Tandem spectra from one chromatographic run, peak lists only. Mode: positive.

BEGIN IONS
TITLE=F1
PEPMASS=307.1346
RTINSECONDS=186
305.131 999
129.019 534
220.108 448
151.110 431
222.118 413
258.043 413
135.080 396
229.145 396
300.135 396
105.031 379
END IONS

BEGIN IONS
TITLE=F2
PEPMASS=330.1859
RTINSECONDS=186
149.058 999
155.105 215
313.173 208
105.032 166
150.063 105
296.167 105
163.076 100
287.132 100
253.113 83
288.134 83
END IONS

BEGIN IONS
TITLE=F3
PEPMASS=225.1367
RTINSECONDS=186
207.136 999
209.154 229
208.141 216
137.094 194
189.123 194
151.108 164
123.079 153
147.080 150
191.141 136
149.093 131
END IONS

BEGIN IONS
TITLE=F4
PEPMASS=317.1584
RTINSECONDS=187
149.058 999
107.047 277
105.030 254
177.091 211
220.105 146
106.035 136
150.059 128
133.064 126
109.098 111
263.158 88
END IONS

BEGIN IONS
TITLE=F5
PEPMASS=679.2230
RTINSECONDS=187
365.134 999
337.102 442
366.138 297
338.107 119
367.138 87
676.741 66
333.173 64
224.117 58
365.184 58
335.179 56
END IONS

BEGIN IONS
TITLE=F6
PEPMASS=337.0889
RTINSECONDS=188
335.178 999
107.083 176
319.174 176
182.070 170
202.126 157
195.099 150
269.061 150
273.078 150
91.055 144
155.122 144
END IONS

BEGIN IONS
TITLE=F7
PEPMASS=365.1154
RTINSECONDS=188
243.099 999
206.094 729
106.041 702
177.122 702
288.137 702
163.076 648
165.088 648
251.083 648
164.075 621
266.076 621
END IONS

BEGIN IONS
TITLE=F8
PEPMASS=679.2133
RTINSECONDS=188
365.133 999
337.103 349
366.135 310
338.105 177
367.138 71
335.173 65
181.049 56
563.332 37
140.042 36
159.120 36
END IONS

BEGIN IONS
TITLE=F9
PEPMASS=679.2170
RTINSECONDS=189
365.132 999
337.102 615
366.136 165
338.105 126
353.190 52
367.198 50
367.144 47
498.299 40
351.193 39
364.875 39
END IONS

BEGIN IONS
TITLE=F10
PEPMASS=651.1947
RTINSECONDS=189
337.102 999
338.105 360
135.080 122
307.147 97
496.196 97
365.132 86
337.149 82
343.144 80
415.129 74
337.226 63
END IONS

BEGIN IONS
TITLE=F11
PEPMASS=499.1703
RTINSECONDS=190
496.184 999
337.104 946
496.683 741
177.093 333
152.042 325
107.045 288
497.181 272
247.060 265
298.144 250
167.076 212
END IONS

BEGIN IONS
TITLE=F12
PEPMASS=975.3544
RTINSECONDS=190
499.190 999
500.195 269
316.158 104
501.194 95
107.048 86
497.258 76
315.159 75
496.192 71
495.237 67
496.245 66
END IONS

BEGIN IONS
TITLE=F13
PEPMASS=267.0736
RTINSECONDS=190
249.144 999
265.140 980
107.047 851
258.080 851
251.161 833
207.133 536
211.206 518
259.075 518
95.084 481
235.792 481
END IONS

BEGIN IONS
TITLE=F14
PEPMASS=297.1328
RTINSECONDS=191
133.064 999
177.088 645
191.102 493
297.129 417
185.100 386
275.256 386
107.047 379
237.087 373
295.143 335
257.245 316
END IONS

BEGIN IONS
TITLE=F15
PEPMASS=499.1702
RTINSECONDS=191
337.104 999
175.043 268
408.143 203
461.251 203
147.044 188
379.116 188
297.125 181
483.197 181
497.176 181
196.984 166
END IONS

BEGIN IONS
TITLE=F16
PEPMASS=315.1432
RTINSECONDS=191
149.058 999
105.032 397
107.047 312
177.088 203
313.160 189
133.064 159
134.069 133
237.091 119
150.065 109
105.072 77
END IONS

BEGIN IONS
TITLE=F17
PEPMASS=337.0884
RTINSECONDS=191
335.181 999
267.092 302
219.138 279
246.093 240
303.676 217
293.231 201
167.987 193
118.057 178
249.143 178
299.205 178
END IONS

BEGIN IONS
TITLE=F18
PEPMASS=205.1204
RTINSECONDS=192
178.118 999
196.130 390
203.105 292
155.063 236
193.075 219
179.067 203
105.031 195
115.053 195
137.097 195
185.100 195
END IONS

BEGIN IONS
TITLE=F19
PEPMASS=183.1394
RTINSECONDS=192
156.137 999
181.048 460
157.138 169
149.117 93
121.973 89
127.038 83
111.080 76
123.042 76
137.095 73
145.016 73
END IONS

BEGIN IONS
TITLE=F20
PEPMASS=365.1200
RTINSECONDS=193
185.113 999
183.149 634
363.173 452
156.140 365
137.058 288
133.068 278
203.103 269
252.162 269
122.036 259
163.132 259
END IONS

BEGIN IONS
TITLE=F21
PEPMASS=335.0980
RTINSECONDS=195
230.070 999
149.058 951
105.033 887
150.059 855
197.011 471
297.210 320
267.052 280
178.998 248
151.093 208
147.112 192
END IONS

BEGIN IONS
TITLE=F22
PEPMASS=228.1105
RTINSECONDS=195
149.058 999
105.032 290
211.096 158
123.077 105
150.062 77
106.036 50
177.125 46
195.138 42
123.115 40
131.084 40
END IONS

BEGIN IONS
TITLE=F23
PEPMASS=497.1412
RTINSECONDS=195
151.037 999
313.089 411
185.079 288
169.047 284
295.078 247
153.052 87
152.041 72
186.082 62
154.061 55
314.095 51
END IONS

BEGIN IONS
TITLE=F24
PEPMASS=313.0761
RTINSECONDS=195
149.058 999
105.032 361
150.062 171
151.039 111
295.079 83
277.099 77
279.141 73
177.090 64
149.098 62
157.067 62
END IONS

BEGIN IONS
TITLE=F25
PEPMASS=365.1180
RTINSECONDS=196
243.099 999
363.173 657
170.071 585
195.096 471
145.103 428
349.188 414
206.086 400
278.134 385
358.738 385
203.059 371
END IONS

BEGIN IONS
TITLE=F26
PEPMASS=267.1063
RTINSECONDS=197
265.138 999
153.084 458
245.042 402
99.041 388
191.107 388
225.019 361
170.001 347
255.072 347
108.969 333
109.095 333
END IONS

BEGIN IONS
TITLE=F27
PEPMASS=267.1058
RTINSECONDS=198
265.137 999
229.071 812
227.040 624
235.164 624
245.045 578
180.138 546
249.148 515
137.102 500
163.107 500
194.123 453
END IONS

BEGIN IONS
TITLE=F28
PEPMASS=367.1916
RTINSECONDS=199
365.134 999
251.123 99
365.188 87
309.163 58
252.127 45
167.067 39
365.256 31
98.974 25
235.078 25
283.118 24
END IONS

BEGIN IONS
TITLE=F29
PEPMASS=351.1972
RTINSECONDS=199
349.163 999
349.197 384
286.054 288
311.125 259
333.204 259
266.089 250
134.985 240
171.096 240
152.077 230
266.154 230
END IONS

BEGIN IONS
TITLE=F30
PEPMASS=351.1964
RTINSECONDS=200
349.195 999
167.107 591
349.156 591
235.092 492
293.130 492
195.097 464
262.086 394
215.101 380
112.085 366
223.129 366
END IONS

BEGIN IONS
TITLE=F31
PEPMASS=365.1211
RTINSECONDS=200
251.123 999
309.164 781
363.140 505
137.055 448
185.111 448
267.102 379
190.072 367
129.048 345
143.105 298
181.062 298
END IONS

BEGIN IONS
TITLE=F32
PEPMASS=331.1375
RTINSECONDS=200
149.058 999
137.058 191
151.074 176
277.178 156
287.122 154
105.031 151
150.060 118
313.141 109
190.133 96
152.057 91
END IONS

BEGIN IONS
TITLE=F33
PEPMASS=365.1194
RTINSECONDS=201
243.097 999
363.176 855
251.122 815
309.166 749
145.102 526
345.204 473
363.135 447
293.131 421
205.091 408
227.112 381
END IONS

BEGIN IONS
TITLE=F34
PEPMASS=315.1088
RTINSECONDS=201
279.137 999
149.058 789
105.031 391
211.073 380
177.089 358
280.139 225
150.062 199
297.147 181
313.162 179
237.090 177
END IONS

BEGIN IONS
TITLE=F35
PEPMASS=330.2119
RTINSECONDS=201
149.058 999
105.031 268
275.197 120
307.145 120
150.062 101
277.179 101
213.108 98
191.056 91
167.139 83
295.188 81
END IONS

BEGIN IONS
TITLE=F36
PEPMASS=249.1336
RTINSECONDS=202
247.127 999
160.988 971
232.085 971
220.078 860
213.045 832
232.137 832
115.055 750
179.107 750
219.082 694
131.082 666
END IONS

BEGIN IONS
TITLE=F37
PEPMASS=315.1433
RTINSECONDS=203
149.058 999
279.135 656
105.032 452
211.072 224
150.062 188
280.136 153
313.163 146
297.146 144
177.087 140
151.062 117
END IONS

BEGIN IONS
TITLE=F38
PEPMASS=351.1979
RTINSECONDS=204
349.197 999
273.164 966
201.110 649
235.092 599
349.158 566
307.139 533
191.110 466
232.094 466
344.102 449
202.110 433
END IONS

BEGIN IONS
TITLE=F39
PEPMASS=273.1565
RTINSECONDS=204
129.053 999
201.111 727
183.100 496
111.043 445
149.058 358
211.075 208
109.100 162
178.063 156
243.083 156
102.941 150
END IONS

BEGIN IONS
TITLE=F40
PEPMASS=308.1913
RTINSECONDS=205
201.110 999
273.168 382
202.114 161
129.052 144
111.042 116
274.170 82
183.097 68
229.086 60
274.123 38
275.169 34
END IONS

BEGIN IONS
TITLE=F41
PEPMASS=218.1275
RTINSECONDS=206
201.110 999
111.043 220
129.053 210
183.099 93
202.114 85
101.058 57
147.063 52
185.007 41
203.105 31
202.064 30
END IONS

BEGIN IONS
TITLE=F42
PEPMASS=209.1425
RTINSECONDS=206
165.127 999
105.031 439
149.057 317
99.040 230
153.089 230
119.081 213
133.099 209
166.131 204
191.140 195
145.102 182
END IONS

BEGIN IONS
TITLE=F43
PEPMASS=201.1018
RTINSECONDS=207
111.043 999
129.053 811
101.058 380
112.046 116
155.106 83
137.096 80
139.109 79
183.097 78
147.066 47
130.056 38
END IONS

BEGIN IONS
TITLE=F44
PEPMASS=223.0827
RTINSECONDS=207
215.020 999
133.094 908
161.096 840
131.080 613
189.088 591
105.031 568
202.010 568
107.082 545
121.064 545
152.055 522
END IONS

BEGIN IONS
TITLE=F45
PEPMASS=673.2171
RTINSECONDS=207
313.089 999
151.038 991
314.093 263
169.049 245
181.047 178
152.039 142
343.097 128
137.057 98
163.071 96
125.056 93
END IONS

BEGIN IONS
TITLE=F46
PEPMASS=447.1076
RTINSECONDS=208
249.074 999
331.117 653
217.048 633
293.063 346
145.063 304
155.059 196
271.090 186
146.034 183
173.058 180
330.107 153
END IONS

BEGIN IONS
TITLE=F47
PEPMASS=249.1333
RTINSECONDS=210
139.111 999
143.055 761
219.153 761
141.079 714
153.022 666
149.100 642
172.069 618
207.115 571
229.104 571
237.101 571
END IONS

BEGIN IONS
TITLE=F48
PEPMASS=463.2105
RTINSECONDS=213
307.166 999
107.048 571
349.177 554
283.165 420
187.110 232
373.177 224
131.049 202
308.167 197
409.198 189
350.177 186
END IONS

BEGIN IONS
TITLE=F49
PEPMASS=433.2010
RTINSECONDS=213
307.166 999
107.048 329
349.177 246
131.047 223
362.178 196
308.170 191
361.175 170
187.109 161
121.061 154
213.125 147
END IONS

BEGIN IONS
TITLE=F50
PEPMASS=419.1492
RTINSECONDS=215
205.085 999
217.084 842
235.094 764
167.069 469
401.158 305
330.109 292
383.147 274
117.068 228
190.061 228
265.104 223
END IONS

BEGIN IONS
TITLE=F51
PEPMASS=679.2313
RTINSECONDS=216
365.133 999
337.101 588
366.134 252
364.168 70
338.104 56
163.071 54
335.180 51
370.005 47
543.228 42
323.198 41
END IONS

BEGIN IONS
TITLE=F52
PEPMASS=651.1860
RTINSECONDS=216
337.102 999
337.136 322
338.105 310
365.137 131
338.144 104
339.174 96
531.059 77
247.139 75
179.113 64
339.237 60
END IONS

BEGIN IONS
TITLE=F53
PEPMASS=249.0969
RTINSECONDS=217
181.079 999
196.064 878
135.120 848
191.105 848
247.092 848
232.182 818
94.075 787
157.117 787
160.084 757
199.080 757
END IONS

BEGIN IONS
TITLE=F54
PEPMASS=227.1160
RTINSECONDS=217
163.110 999
209.115 925
181.120 745
135.114 289
145.101 241
164.112 228
149.060 189
105.031 181
107.050 172
128.061 168
END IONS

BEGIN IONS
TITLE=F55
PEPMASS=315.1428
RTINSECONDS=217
149.058 999
107.047 449
105.031 281
133.063 223
313.160 214
177.088 156
108.048 153
191.103 138
150.059 113
195.099 89
END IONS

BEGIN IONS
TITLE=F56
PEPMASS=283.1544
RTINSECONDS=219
107.047 999
189.125 192
108.050 127
281.166 124
133.063 117
172.071 110
223.097 110
190.132 106
263.088 100
103.070 93
END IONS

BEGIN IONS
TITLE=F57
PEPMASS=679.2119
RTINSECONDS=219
365.133 999
337.102 554
366.136 291
365.188 88
181.046 77
338.103 62
339.104 54
337.195 47
353.799 44
335.182 43
END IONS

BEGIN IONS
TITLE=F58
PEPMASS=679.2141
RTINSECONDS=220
365.134 999
337.103 599
366.136 319
338.103 135
337.187 101
367.144 98
449.238 69
335.177 62
333.167 57
299.182 49
END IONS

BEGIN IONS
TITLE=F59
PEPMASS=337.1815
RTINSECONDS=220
335.181 999
259.171 544
281.100 397
293.093 382
109.062 338
151.108 338
175.149 338
183.115 338
289.150 338
105.033 323
END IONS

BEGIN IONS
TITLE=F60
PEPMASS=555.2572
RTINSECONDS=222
383.171 999
401.181 564
229.071 491
211.062 407
384.176 262
247.083 238
203.095 230
553.339 201
201.074 189
231.066 181
END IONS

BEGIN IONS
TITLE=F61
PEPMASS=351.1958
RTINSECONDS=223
349.192 999
317.211 298
333.197 276
267.157 269
291.100 239
272.100 224
349.160 216
110.093 209
165.082 201
176.818 186
END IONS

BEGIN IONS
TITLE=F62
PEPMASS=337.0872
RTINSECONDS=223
335.182 999
277.099 354
217.156 291
295.073 173
215.104 167
232.082 160
310.228 160
139.079 153
191.063 153
199.096 153
END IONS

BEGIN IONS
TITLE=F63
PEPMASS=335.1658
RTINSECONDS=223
150.060 999
333.169 617
209.125 603
106.035 558
149.056 455
167.066 426
218.118 382
196.106 353
151.068 338
232.058 338
END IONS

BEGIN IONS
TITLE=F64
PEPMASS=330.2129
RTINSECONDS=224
149.058 999
105.031 181
209.114 173
295.187 168
135.077 137
150.064 111
297.170 98
210.156 90
197.121 72
147.061 67
END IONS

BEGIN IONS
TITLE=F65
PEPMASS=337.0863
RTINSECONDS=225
335.180 999
265.182 186
246.059 166
95.052 160
117.067 150
278.174 145
189.158 135
237.049 129
141.109 124
177.130 124
END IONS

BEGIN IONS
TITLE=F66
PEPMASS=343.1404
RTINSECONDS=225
163.073 999
105.031 396
311.217 133
209.151 77
106.035 75
164.077 73
309.208 70
293.216 66
282.195 63
227.161 58
END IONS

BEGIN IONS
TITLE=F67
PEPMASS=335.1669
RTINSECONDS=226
149.058 999
150.066 682
333.197 587
193.124 460
199.133 412
105.031 396
199.096 396
243.102 396
240.114 381
291.084 381
END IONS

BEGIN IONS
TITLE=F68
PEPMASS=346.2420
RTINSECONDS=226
311.219 999
211.167 279
293.209 245
275.196 222
312.216 172
164.077 163
163.075 158
105.033 146
155.105 124
106.034 110
END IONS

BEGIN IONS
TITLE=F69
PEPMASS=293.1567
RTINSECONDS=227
291.156 999
209.115 793
160.986 777
275.194 619
127.109 523
217.158 523
234.150 507
163.114 460
209.149 428
210.124 428
END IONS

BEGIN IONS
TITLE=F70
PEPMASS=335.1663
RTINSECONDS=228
150.062 999
149.059 929
333.169 789
305.080 648
139.116 526
235.167 526
269.084 526
255.107 491
333.200 491
228.141 473
END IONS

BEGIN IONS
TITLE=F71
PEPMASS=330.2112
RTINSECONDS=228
149.058 999
295.187 616
209.114 477
105.032 307
296.190 223
210.118 150
150.060 134
277.175 89
293.170 86
183.142 81
END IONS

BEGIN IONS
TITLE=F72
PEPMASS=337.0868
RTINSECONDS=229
335.181 999
163.075 169
223.131 115
296.101 101
267.011 91
237.098 88
317.176 88
107.048 84
125.093 84
205.034 84
END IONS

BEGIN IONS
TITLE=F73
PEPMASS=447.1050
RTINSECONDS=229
249.073 999
217.048 732
190.060 527
115.051 343
331.115 343
173.058 326
205.083 273
385.125 246
155.060 222
250.075 172
END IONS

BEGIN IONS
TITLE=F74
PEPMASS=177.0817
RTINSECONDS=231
105.032 999
123.041 175
175.149 173
147.027 149
106.036 94
119.081 74
129.018 62
124.041 47
118.037 45
121.105 43
END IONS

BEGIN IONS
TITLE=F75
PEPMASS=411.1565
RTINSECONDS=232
217.081 999
411.162 186
218.084 118
311.123 88
314.144 59
131.087 56
183.096 55
177.093 51
312.124 50
373.086 50
END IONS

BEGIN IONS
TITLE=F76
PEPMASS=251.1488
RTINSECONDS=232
249.141 999
233.148 444
231.132 375
147.086 361
109.096 319
183.099 319
232.067 305
152.057 291
107.083 278
186.857 278
END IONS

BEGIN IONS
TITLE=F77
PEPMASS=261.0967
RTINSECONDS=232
207.140 999
149.094 852
243.123 793
153.017 735
222.076 735
171.089 706
207.100 706
230.091 706
125.090 676
137.090 646
END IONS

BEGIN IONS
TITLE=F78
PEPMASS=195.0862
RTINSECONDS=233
105.032 999
123.042 220
177.089 218
106.034 166
193.158 117
124.045 86
133.101 72
157.085 60
137.094 55
152.072 51
END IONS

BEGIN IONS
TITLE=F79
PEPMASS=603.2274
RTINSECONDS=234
365.134 999
366.136 264
261.108 164
262.110 49
601.294 42
263.111 37
367.135 35
544.309 34
390.237 31
180.068 26
END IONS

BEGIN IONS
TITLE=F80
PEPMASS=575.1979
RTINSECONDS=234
337.102 999
261.107 270
338.105 181
365.135 117
167.117 46
339.107 43
259.091 42
140.044 41
336.223 37
404.120 35
END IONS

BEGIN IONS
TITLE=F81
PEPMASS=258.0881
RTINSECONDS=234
163.074 999
105.032 455
164.077 336
239.127 199
240.127 139
106.036 94
217.084 74
241.132 72
133.842 63
237.082 63
END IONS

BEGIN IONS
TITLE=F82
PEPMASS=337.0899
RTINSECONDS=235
335.181 999
149.092 248
263.162 208
297.061 156
167.068 144
205.079 144
270.292 144
298.007 144
165.127 139
99.077 133
END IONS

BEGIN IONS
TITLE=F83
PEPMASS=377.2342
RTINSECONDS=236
359.241 999
217.141 548
125.094 151
361.250 132
341.229 125
143.104 122
360.252 122
267.192 103
342.235 95
183.099 80
END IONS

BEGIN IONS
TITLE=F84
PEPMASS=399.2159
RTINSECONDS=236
397.215 999
255.059 659
218.130 616
191.107 574
273.101 531
123.082 489
163.078 489
189.114 489
267.147 489
304.105 489
END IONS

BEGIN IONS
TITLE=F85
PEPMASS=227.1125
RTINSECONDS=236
209.153 999
149.056 932
191.138 821
105.033 799
183.136 799
207.137 777
217.112 666
209.059 644
190.067 600
203.108 600
END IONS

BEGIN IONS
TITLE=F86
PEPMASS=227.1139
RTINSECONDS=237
149.058 999
209.150 213
169.082 175
151.109 170
225.234 159
217.062 138
105.031 133
169.113 133
199.130 128
109.101 122
END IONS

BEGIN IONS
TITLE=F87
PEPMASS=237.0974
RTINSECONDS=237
163.073 999
105.032 339
106.036 99
219.146 77
220.131 74
121.935 47
135.087 47
111.117 45
164.073 45
127.073 40
END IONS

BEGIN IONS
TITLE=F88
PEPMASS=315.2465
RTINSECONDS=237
149.058 999
105.031 323
313.151 183
106.034 138
150.062 128
177.092 121
212.200 114
277.173 78
246.096 74
307.136 66
END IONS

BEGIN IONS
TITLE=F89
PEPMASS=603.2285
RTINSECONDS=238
365.132 999
366.137 235
261.107 191
367.133 39
262.110 33
324.085 26
327.156 23
249.040 22
109.100 21
178.998 21
END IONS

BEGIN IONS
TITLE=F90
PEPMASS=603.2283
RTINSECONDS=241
365.133 999
366.136 245
261.105 217
367.140 91
262.110 60
367.209 49
260.107 36
585.507 34
448.172 32
568.312 32
END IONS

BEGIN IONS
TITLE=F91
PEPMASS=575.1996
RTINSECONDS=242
337.103 999
261.107 578
338.104 254
262.109 86
340.064 66
366.133 45
297.825 41
521.353 38
338.011 37
387.160 37
END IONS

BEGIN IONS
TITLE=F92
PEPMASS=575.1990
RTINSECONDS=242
337.101 999
261.107 360
338.105 207
358.077 103
340.065 85
263.114 48
227.168 38
459.046 38
337.156 37
262.112 35
END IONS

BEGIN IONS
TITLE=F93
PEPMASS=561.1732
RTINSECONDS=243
323.079 999
341.088 599
515.191 460
261.112 356
215.020 226
179.000 221
516.201 219
197.009 203
324.079 164
160.989 143
END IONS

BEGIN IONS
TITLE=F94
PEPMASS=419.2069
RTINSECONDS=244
401.214 999
213.111 417
245.138 312
227.127 270
387.240 270
383.199 256
402.215 238
231.126 168
217.140 115
417.220 102
END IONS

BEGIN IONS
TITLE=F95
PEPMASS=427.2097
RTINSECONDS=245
310.111 999
105.032 872
262.115 808
227.122 701
261.104 638
93.067 617
253.132 574
91.053 531
190.997 531
346.145 531
END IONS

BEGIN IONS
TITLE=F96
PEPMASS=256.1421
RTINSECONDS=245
163.073 999
105.031 166
117.089 148
239.124 116
164.077 77
136.119 51
197.076 45
215.017 44
234.086 42
235.118 42
END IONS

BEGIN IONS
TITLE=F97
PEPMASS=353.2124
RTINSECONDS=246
351.211 999
351.172 568
109.102 413
192.021 396
195.127 396
233.150 396
309.209 396
195.077 379
201.991 379
125.097 362
END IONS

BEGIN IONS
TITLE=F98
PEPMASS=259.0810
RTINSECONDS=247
199.166 999
106.087 377
163.074 324
200.172 288
257.242 272
164.075 225
217.083 167
100.074 146
179.112 146
212.111 146
END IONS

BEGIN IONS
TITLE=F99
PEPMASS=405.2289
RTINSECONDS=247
387.235 999
245.137 282
388.238 279
369.225 222
227.127 180
217.141 122
171.099 112
189.112 66
370.228 65
246.141 50
END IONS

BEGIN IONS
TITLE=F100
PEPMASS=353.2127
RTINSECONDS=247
351.212 999
191.143 786
259.165 574
272.162 574
177.125 553
115.041 531
155.026 531
332.706 531
335.219 531
153.084 510
END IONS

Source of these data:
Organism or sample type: Homo sapiens
MS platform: maXis
Study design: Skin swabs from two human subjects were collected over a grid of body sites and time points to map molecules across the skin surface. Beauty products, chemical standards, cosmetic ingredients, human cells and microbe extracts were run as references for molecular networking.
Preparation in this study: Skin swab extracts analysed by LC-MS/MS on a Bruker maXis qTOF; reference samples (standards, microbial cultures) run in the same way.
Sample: material: skin swab
Title: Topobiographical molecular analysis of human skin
